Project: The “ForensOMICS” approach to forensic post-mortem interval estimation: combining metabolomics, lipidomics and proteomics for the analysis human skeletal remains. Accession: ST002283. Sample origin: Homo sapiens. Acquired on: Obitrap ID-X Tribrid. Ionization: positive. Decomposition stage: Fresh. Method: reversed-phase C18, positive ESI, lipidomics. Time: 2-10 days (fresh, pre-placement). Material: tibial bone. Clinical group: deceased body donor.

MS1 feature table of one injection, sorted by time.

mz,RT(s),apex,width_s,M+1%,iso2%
552.3520,92,1.1e6,8,112,-
964.7139,92,6.7e5,7,73,-
731.4587,93,2.3e6,6,59,-
797.4977,93,1.9e6,4,79,-
687.4324,93,1.7e6,7,70,-
567.0271,93,1.7e6,5,-,-
478.9756,93,1.2e6,3,74,-
577.3670,93,1.1e6,6,64,-
581.7029,93,1.1e6,5,80,-
643.9080,93,9.9e5,6,52,-
672.4090,93,7.5e5,4,-,-
464.2998,93,7.4e5,5,-,-
508.3260,94,1.3e6,7,95,-
621.3929,94,1.9e6,5,61,-
533.3408,94,1.1e6,7,47,-
493.9856,94,8.0e5,7,-,-
584.3564,94,7.0e5,2,-,-
489.3148,95,9.8e5,6,-,-
511.3275,95,8.6e5,5,63,-
630.3463,95,6.8e5,3,-,-
643.4061,95,2.2e6,5,-,-
1168.8500,95,1.7e6,2,-,-
1124.8233,95,1.5e6,7,-,-
948.7185,95,1.5e6,7,60,-
992.7448,95,1.4e6,10,-,-
1080.7971,95,1.4e6,4,69,-
599.3798,95,1.3e6,9,66,-
709.9472,95,1.3e6,6,-,-
1096.7922,95,1.3e6,7,72,-
1140.8183,95,1.1e6,8,-,-
1052.7656,95,1.1e6,10,-,-
916.5686,95,1.0e6,4,-,-
960.5943,95,9.9e5,2,-,-
1008.7398,95,8.2e5,5,-,-
562.3436,95,7.3e5,2,-,-
629.3379,95,6.9e5,6,-,-
696.4375,96,3.4e6,5,-,-
740.4633,96,3.1e6,2,-,-
784.4890,96,2.6e6,2,-,-
828.5155,96,1.8e6,3,40,-
872.5411,96,1.5e6,3,-,-
653.4155,96,1.4e6,4,-,-
555.3538,96,1.2e6,6,59,-
615.4862,96,8.5e5,7,-,-
423.2759,96,8.9e5,5,-,-
787.4115,96,8.1e5,5,-,-
723.3792,96,6.6e5,6,-,-
846.4491,96,6.4e5,4,-,-
595.3210,97,7.2e5,6,-,-
657.3675,98,1.1e6,4,-,-
649.3316,98,8.5e5,4,-,-
720.3672,98,8.2e5,5,-,-
580.3092,98,6.8e5,4,-,-
552.2793,98,6.4e5,6,-,-
664.3407,98,6.4e5,8,-,-
525.2883,98,3.6e6,3,22,-
569.3136,98,2.5e6,3,-,-
613.3404,98,1.5e6,2,-,-
697.4404,98,1.1e6,4,-,-
467.2617,98,1.1e6,5,-,-
467.3014,98,9.7e5,7,46,-
692.3726,98,8.2e5,4,-,-
622.3989,98,8.0e5,9,-,-
471.1079,98,7.9e5,3,-,-
445.2885,98,7.9e5,6,-,-
659.3515,98,7.1e5,7,-,-
679.3426,98,6.9e5,5,-,-
578.2937,98,6.7e5,6,-,-
701.3929,98,6.6e5,5,-,-
722.3829,98,6.6e5,4,-,-
696.4162,98,6.5e5,6,-,-
415.2548,99,1.2e6,3,-,-
489.2443,99,1.0e6,6,-,-
524.2837,99,8.1e5,5,-,-
495.2567,99,7.5e5,6,-,-
517.2393,99,7.4e5,6,-,-
631.3537,99,7.4e5,3,-,-
663.3470,99,7.1e5,7,-,-
425.2515,99,6.7e5,7,-,-
453.2464,99,6.4e5,5,-,-
449.1260,99,2.3e6,6,26,-
396.2249,99,7.0e5,7,-,-
410.2043,99,7.0e5,5,-,-
608.3667,100,3.5e6,6,-,-
393.2106,100,3.5e6,4,-,-
371.2285,100,2.4e6,6,-,-
490.3228,100,1.8e6,6,28,-
534.3484,100,1.2e6,7,29,-
382.2094,100,7.6e5,5,-,-
475.2650,100,7.3e5,7,-,-
418.2071,100,7.1e5,6,-,-
497.2726,100,6.8e5,6,-,-
518.2713,100,6.7e5,4,-,-
376.1965,100,6.7e5,6,-,-
453.3443,100,8.3e5,9,-,-
392.1920,100,7.0e5,6,-,-
424.2198,101,9.9e5,8,-,-
503.2608,101,7.8e5,5,-,-
505.2112,101,7.7e5,9,-,-
397.2088,102,1.1e6,5,-,-
447.2337,102,7.9e5,6,-,-
412.2198,102,1.0e6,7,-,-
437.2181,103,3.6e6,4,-,-
393.1925,103,3.4e6,3,17,18
402.2705,103,3.4e6,6,-,-
481.2437,103,3.2e6,5,26,-
358.2441,103,3.0e6,4,16,-
446.2966,103,2.8e6,5,20,-
574.3797,103,2.3e6,5,31,-
353.1996,103,2.2e6,5,21,28
491.2833,103,2.2e6,2,-,-
525.2694,103,2.2e6,6,-,-
535.3090,103,1.9e6,2,-,-
363.2003,103,1.7e6,2,-,-
447.2569,103,1.6e6,2,-,-
416.2862,103,1.5e6,5,-,-
372.2603,103,1.4e6,5,-,-
407.2261,103,1.2e6,2,-,-
397.2260,103,1.2e6,7,-,-
618.4056,103,1.1e6,5,29,-
451.2519,103,1.0e6,4,-,-
460.3125,103,1.0e6,5,-,-
579.3342,103,1.0e6,3,-,-
569.2959,103,9.8e5,3,-,-
551.2830,103,9.2e5,8,-,-
419.1908,103,8.9e5,6,-,-
667.4143,103,8.5e5,5,49,-
645.4012,103,8.4e5,6,-,-
453.1925,103,7.5e5,2,-,-
623.3596,103,7.2e5,3,-,-
497.2179,103,7.1e5,2,-,-
662.4320,103,6.7e5,6,-,-
453.2102,103,6.6e5,6,-,-
601.3745,103,1.3e6,5,-,-
579.3616,104,1.1e6,7,73,-
557.3481,104,1.4e6,8,58,-
623.3881,104,1.3e6,5,58,-
513.3224,105,1.2e6,8,-,-
535.8373,105,1.0e6,7,-,-
491.3095,105,1.0e6,8,74,-
601.8764,105,9.7e5,7,-,-
518.3360,105,8.7e5,7,-,-
513.8242,107,8.4e5,6,-,-
403.2313,107,1.7e6,3,-,-
964.5846,107,1.6e6,4,51,-
1124.8232,107,1.6e6,5,55,-
443.3051,107,1.6e6,8,-,-
507.2575,107,1.5e6,4,-,-
463.2316,107,1.3e6,4,-,-
359.2050,107,1.3e6,4,-,-
1168.8494,107,1.2e6,7,91,27
469.2965,107,1.2e6,7,57,-
1008.6106,107,1.2e6,4,69,-
419.2053,107,1.2e6,3,-,-
474.3100,107,1.1e6,6,-,-
993.7490,107,8.7e5,4,-,-
888.1111,107,8.6e5,4,-,-
753.4722,107,8.2e5,5,84,-
632.3967,107,6.9e5,6,-,-
1096.6624,107,6.6e5,3,-,-
675.4194,108,1.7e6,6,57,-
535.3354,108,1.3e6,7,-,-
562.3620,108,6.6e5,7,-,-
832.5056,108,3.2e6,5,43,11
744.4536,108,3.0e6,5,42,-
788.4793,108,2.9e6,5,51,19
876.5312,108,2.6e6,4,60,-
636.3809,108,2.6e6,6,39,13
700.4274,108,2.5e6,6,40,-
609.3793,108,2.2e6,8,69,-
920.5579,108,2.1e6,6,52,-
653.4062,108,2.0e6,5,51,-
631.3930,108,2.0e6,7,66,-
587.3668,108,2.0e6,9,86,-
880.1143,108,1.9e6,4,-,-
1068.6465,108,1.7e6,8,56,-
656.4011,108,1.7e6,6,35,-
1080.7984,108,1.7e6,5,-,-
680.4071,108,1.6e6,5,49,-
904.6927,108,1.5e6,5,58,-
901.6251,108,1.5e6,3,54,-
1156.6993,108,1.2e6,3,-,-
697.4321,108,1.1e6,6,63,-
724.4335,108,1.1e6,5,-,-
1025.6236,108,1.1e6,9,-,-
910.6302,108,1.0e6,5,-,-
1096.7926,108,1.0e6,3,61,-
1008.7401,108,1.0e6,5,-,-
509.2577,108,9.7e5,3,-,-
1140.8187,108,9.6e5,5,-,-
1052.7665,108,9.0e5,5,74,-
1052.6363,108,8.9e5,4,-,-
612.3743,108,8.8e5,7,41,-
1037.7748,108,8.7e5,5,-,-
508.3592,108,8.6e5,7,-,-
571.4613,108,8.5e5,4,-,-
865.5959,108,8.5e5,15,94,-
954.6568,108,8.2e5,3,-,-
741.4588,108,8.2e5,4,-,-
621.3941,108,7.7e5,4,-,-
